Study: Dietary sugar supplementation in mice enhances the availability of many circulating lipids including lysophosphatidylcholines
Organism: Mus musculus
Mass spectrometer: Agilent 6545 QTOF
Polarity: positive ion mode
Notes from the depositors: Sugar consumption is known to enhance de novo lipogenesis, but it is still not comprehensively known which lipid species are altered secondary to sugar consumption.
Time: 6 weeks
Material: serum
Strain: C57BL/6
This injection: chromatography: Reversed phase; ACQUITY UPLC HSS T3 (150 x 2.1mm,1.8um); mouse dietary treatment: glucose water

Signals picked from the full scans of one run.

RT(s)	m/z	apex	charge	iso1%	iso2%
75	485.4	6.7e3	1	27	-
75	384.8	5.2e3	1	11	-
75	1171.3	2.0e3	-	-	-
75	322.1	1.7e3	-	-	-
76	385.3	1.9e3	-	-	-
76	1149.3	6.3e3	1	33	14
77	990.4	1.1e4	1	35	10
77	973.3	9.0e3	1	33	12
77	995.3	2.0e3	-	-	-
78	258.1	1.2e5	1	7	1
78	184.1	6.7e3	1	7	-
78	159.1	4.7e3	-	-	-
78	202.2	4.4e3	-	-	-
78	166.1	1.8e3	-	-	-
78	204.1	2.1e5	1	2	1
79	162.1	6.9e4	1	7	1
79	204.1	2.9e5	1	8	1
79	160.1	4.1e4	1	9	-
79	202.2	7.1e3	-	-	-
79	248.2	5.4e3	1	16	8
79	218.1	1.9e3	1	19	-
80	174.1	3.2e3	1	12	26
80	192.2	7.9e3	1	12	-
80	191.1	1.8e3	-	-	-
80	153.1	1.7e3	-	-	-
81	319.1	5.0e3	1	12	-
81	275.1	4.0e3	1	10	-
81	235.2	2.6e3	-	-	-
81	180.1	2.4e3	-	-	-
81	158.1	2.4e3	1	19	-
81	317.2	2.1e3	1	20	-
81	166.1	8.3e3	1	15	8
81	564.4	3.4e3	1	30	-
81	231.1	3.3e3	-	-	-
81	363.2	2.4e3	-	-	-
82	280.1	1.4e4	1	8	-
82	327.2	3.5e3	-	-	-
82	221.0	3.0e3	1	13	13
82	217.1	2.5e3	-	-	-
82	226.1	2.0e3	-	-	-
82	218.1	1.9e3	-	-	-
82	257.1	1.1e4	1	14	-
82	154.1	1.8e3	-	-	-
83	393.2	7.7e3	-	-	-
83	476.3	5.8e3	-	-	-
83	437.2	5.7e3	1	25	-
83	608.4	2.6e3	1	32	-
83	235.2	2.4e3	-	-	-
83	525.3	3.1e3	1	25	-
83	569.3	2.1e3	-	-	-
84	481.3	4.8e3	1	24	-
84	520.3	4.7e3	1	25	-
85	349.2	1.7e4	1	12	-
85	393.2	1.0e4	1	16	4
85	432.3	7.7e3	1	20	-
85	305.2	2.5e4	1	13	2
85	388.3	9.4e3	1	18	-
85	371.2	3.4e3	1	25	-
85	274.1	2.7e3	-	-	-
85	384.8	2.2e3	-	-	-
85	335.2	1.8e3	-	-	-
86	261.1	3.3e4	1	9	2
86	316.2	2.1e4	-	-	-
86	283.2	1.1e4	1	16	4
86	344.2	8.5e3	1	15	-
86	327.2	7.8e3	1	20	3
86	195.1	3.4e3	-	-	-
86	217.1	3.3e4	1	8	2
86	239.2	8.3e3	1	12	-
86	300.2	3.2e3	1	13	-
86	365.2	2.5e3	1	19	-
86	177.1	2.0e3	-	-	-
86	155.1	1.8e3	-	-	-
87	321.1	2.3e3	-	-	-
87	277.1	2.4e3	-	-	-
90	173.1	4.5e3	1	19	-
91	599.4	2.5e4	1	28	6
92	513.4	2.2e3	1	32	-
92	526.9	5.0e3	-	-	-
92	215.1	2.4e3	-	-	-
92	351.2	1.9e3	-	-	-
93	526.4	8.1e3	1	21	-
93	882.6	3.6e3	1	43	14
93	165.1	3.0e3	-	-	-
93	441.8	8.1e3	1	12	-
93	442.3	3.8e3	1	9	-
93	156.1	2.2e3	-	-	-
96	430.2	5.9e3	1	28	-
96	273.2	3.0e3	1	14	-
98	309.2	2.0e3	1	18	-
99	296.2	2.1e3	-	-	-
102	220.1	1.8e3	-	-	-
102	309.2	3.4e3	-	-	-
102	331.2	3.3e3	1	16	-
103	226.2	4.3e3	1	12	-
105	226.2	5.2e3	1	19	-
107	451.2	3.4e3	1	22	-
107	367.3	3.2e3	-	-	-
107	389.3	2.4e3	1	16	-
107	449.1	1.9e3	1	22	-
